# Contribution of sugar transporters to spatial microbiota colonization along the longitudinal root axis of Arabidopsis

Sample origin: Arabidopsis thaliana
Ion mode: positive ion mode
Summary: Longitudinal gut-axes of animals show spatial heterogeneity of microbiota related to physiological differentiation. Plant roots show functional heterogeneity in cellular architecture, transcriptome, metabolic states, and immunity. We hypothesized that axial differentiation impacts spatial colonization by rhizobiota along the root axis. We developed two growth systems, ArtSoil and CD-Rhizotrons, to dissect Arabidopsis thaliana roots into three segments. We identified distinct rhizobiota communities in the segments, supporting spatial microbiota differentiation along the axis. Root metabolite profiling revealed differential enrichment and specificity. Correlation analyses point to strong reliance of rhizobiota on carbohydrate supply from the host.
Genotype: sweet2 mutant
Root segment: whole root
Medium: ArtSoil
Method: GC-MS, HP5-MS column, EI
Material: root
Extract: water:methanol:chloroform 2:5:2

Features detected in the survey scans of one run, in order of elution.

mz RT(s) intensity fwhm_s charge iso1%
219.1 1091 2.8e3 2 1 26
305.1 1091 2.0e3 2 - -
292.1 1091 2.6e3 2 - -
239.1 1092 3.5e3 2 - -
96.0 1094 1.9e3 21 - -
295.1 1094 5.6e3 2 1 32
326.9 1094 2.4e3 2 - -
503.2 1094 9.4e3 2 1 48
341.0 1094 7.5e3 2 1 31
505.1 1094 3.7e3 2 1 33
267.0 1094 3.6e3 2 - -
415.0 1094 2.7e3 2 - -
401.0 1094 2.5e3 2 - -
324.9 1094 2.1e3 2 - -
265.0 1094 1.7e3 2 - -
205.1 1095 5.2e3 3 - -
369.1 1095 2.2e3 2 - -
217.1 1095 1.1e4 3 - -
191.0 1095 9.7e3 2 1 21
103.0 1095 5.3e3 3 - -
307.1 1095 4.0e3 2 1 29
421.2 1095 3.5e3 2 1 36
259.1 1095 3.0e3 2 - -
433.1 1095 1.7e3 2 - -
84.0 1095 1.6e3 4 - -
206.1 1095 1.6e3 3 - -
169.0 1095 1.6e3 3 - -
331.1 1095 6.8e3 2 1 37
204.1 1095 4.3e3 3 - -
319.1 1095 3.8e3 2 - -
305.1 1095 3.4e3 2 1 33
219.0 1095 1.9e3 3 - -
189.0 1095 1.6e3 3 - -
218.1 1095 3.1e3 3 - -
262.0 1095 2.9e3 2 - -
97.0 1095 2.0e3 6 - -
145.0 1102 1.9e3 2 - -
117.0 1102 4.9e3 2 - -
369.3 1102 3.7e3 2 1 37
132.0 1102 2.7e3 2 - -
218.0 1102 3.1e3 3 - -
331.1 1111 1.8e3 2 - -
197.0 1111 1.9e3 2 - -
96.0 1111 1.6e3 11 - -
315.1 1113 9.4e3 2 1 30
343.1 1113 1.8e3 2 - -
299.1 1113 9.1e3 2 1 26
389.1 1113 2.8e3 2 1 37
305.0 1113 1.8e3 2 - -
387.1 1114 4.9e3 2 1 30
245.1 1116 1.6e3 2 - -
221.0 1118 3.1e3 2 1 26
361.1 1119 1.9e3 1 1 34
204.1 1119 5.2e3 2 - -
146.0 1120 1.6e3 2 - -
129.0 1123 4.2e3 3 - -
201.0 1123 2.1e3 2 - -
430.2 1126 5.0e3 2 1 32
360.1 1126 3.1e3 2 - -
361.1 1126 1.6e3 2 - -
205.0 1127 2.8e3 2 - -
520.3 1127 2.1e3 2 1 47
245.0 1127 1.8e3 2 - -
204.1 1137 9.5e3 2 - -
362.2 1137 2.0e3 1 1 38
361.1 1137 4.4e3 2 - -
143.0 1140 3.0e3 3 - -
115.0 1140 2.9e3 4 - -
129.0 1141 6.9e3 3 - -
130.1 1141 6.0e3 3 - -
231.1 1141 4.2e3 3 - -
289.1 1141 3.7e3 2 1 29
407.2 1141 3.7e3 2 1 34
259.1 1141 3.0e3 2 1 21
215.0 1141 3.0e3 2 1 21
243.0 1141 2.6e3 2 - -
103.0 1141 4.9e3 5 - -
189.0 1141 3.5e3 3 - -
101.0 1141 1.7e3 6 - -
169.0 1142 2.5e3 3 - -
366.1 1142 2.0e3 1 1 26
156.0 1142 1.8e3 3 - -
117.0 1142 1.1e4 4 1 12
191.0 1142 8.0e3 4 1 21
218.1 1142 5.1e3 3 - -
319.1 1142 4.5e3 3 1 35
245.1 1142 4.2e3 3 1 22
257.1 1142 3.1e3 3 1 26
229.1 1142 2.4e3 2 - -
273.1 1142 1.0e4 2 1 26
363.2 1142 9.8e3 2 1 39
157.0 1142 3.4e3 3 - -
183.0 1142 2.8e3 2 - -
155.0 1142 2.6e3 3 - -
232.0 1142 1.8e3 3 - -
247.0 1142 1.7e3 2 1 26
383.3 1143 3.1e3 1 1 39
219.1 1143 2.6e3 3 - -
116.0 1144 2.7e3 2 - -
161.0 1144 1.6e3 2 - -
361.2 1146 7.9e3 2 1 33
172.1 1146 4.3e3 2 - -
169.0 1146 2.4e3 2 - -
243.0 1146 2.4e3 2 - -
84.0 1146 1.7e3 2 - -
200.0 1146 1.6e3 1 - -
271.0 1147 2.4e3 2 1 31
399.0 1148 1.7e3 2 1 34
295.1 1148 1.1e4 2 1 29
503.1 1148 1.1e4 2 1 43
222.1 1148 9.8e3 1 - -
341.0 1148 8.8e3 2 - -
223.0 1148 5.3e3 2 1 15
415.0 1148 4.9e3 2 1 39
369.1 1148 4.5e3 2 1 39
267.0 1148 4.5e3 2 - -
327.0 1148 3.8e3 2 1 36
342.0 1148 3.5e3 2 - -
400.9 1148 3.5e3 2 1 39
265.0 1148 3.1e3 1 - -
324.9 1148 2.5e3 2 - -
343.0 1148 2.4e3 2 - -
279.0 1148 1.9e3 2 - -
339.0 1148 1.8e3 2 - -
460.9 1148 1.7e3 2 1 42
505.1 1148 4.1e3 2 1 34
145.0 1148 2.0e3 2 - -
204.1 1155 6.8e3 3 - -
217.1 1156 8.3e3 4 - -
175.0 1156 2.9e3 2 - -
205.0 1156 2.3e3 3 - -
361.1 1157 2.6e3 2 1 33
371.3 1160 3.0e3 2 1 26
299.0 1167 1.6e3 4 - -
361.1 1167 3.5e3 2 1 31
267.0 1168 1.9e3 3 - -
295.0 1171 1.6e3 2 1 32
218.1 1171 7.7e3 2 - -
246.1 1171 5.8e3 1 1 26
219.1 1171 2.7e3 2 - -
70.0 1171 1.8e3 3 - -
68.0 1171 1.6e3 2 - -
232.1 1171 5.2e3 2 1 24
345.1 1171 3.2e3 1 - -
221.0 1171 2.7e3 2 - -
128.0 1171 2.7e3 2 - -
373.2 1171 2.3e3 2 1 41
355.1 1171 2.0e3 2 1 39
260.1 1171 1.9e3 2 1 22
273.1 1171 1.8e3 2 1 28
142.0 1171 1.7e3 2 - -
315.0 1174 2.0e3 14 - -
132.0 1175 2.9e3 2 - -
145.0 1175 2.6e3 2 - -
96.9 1175 1.6e3 7 - -
117.0 1175 5.0e3 3 - -
397.3 1175 3.6e3 1 1 28
217.1 1176 1.0e4 3 - -
361.1 1176 6.5e3 2 1 37
437.2 1176 2.5e3 2 1 40
289.1 1176 2.5e3 2 1 33
169.0 1176 2.3e3 3 - -
271.1 1176 2.0e3 2 - -
204.1 1180 6.5e3 3 - -
361.1 1185 1.6e3 3 - -
168.9 1185 1.6e3 2 - -
227.0 1185 2.2e3 2 1 26
129.0 1186 8.5e3 5 - -
332.1 1186 1.6e3 2 - -
97.0 1197 3.9e3 2 - -
109.0 1197 1.3e4 2 1 12
127.0 1197 1.3e4 2 - -
89.0 1197 1.2e4 2 1 13
67.0 1197 4.4e3 2 - -
239.0 1197 3.8e3 2 - -
126.0 1197 2.4e3 12 - -
475.0 1197 2.3e3 2 - -
211.0 1197 2.1e3 2 - -
214.1 1197 1.6e3 2 - -
380.1 1197 1.6e3 1 - -
173.0 1198 1.5e4 2 1 21
81.0 1198 1.4e4 2 1 13
175.0 1198 1.4e4 2 1 20
141.1 1198 1.4e4 2 - -
303.1 1198 1.3e4 2 - -
116.0 1198 1.3e4 2 - -
201.1 1198 1.3e4 2 - -
115.0 1198 1.2e4 2 - -
265.1 1198 1.1e4 2 - -
156.0 1198 1.1e4 2 - -
181.0 1198 9.7e3 2 - -
463.2 1198 9.4e3 2 - -
161.0 1198 9.4e3 2 - -
202.1 1198 9.3e3 2 - -
139.0 1198 8.9e3 2 - -
234.1 1198 7.9e3 2 - -
277.1 1198 7.8e3 2 - -
275.1 1198 7.7e3 2 1 20
151.0 1198 7.5e3 2 1 20
374.2 1198 7.3e3 2 - -
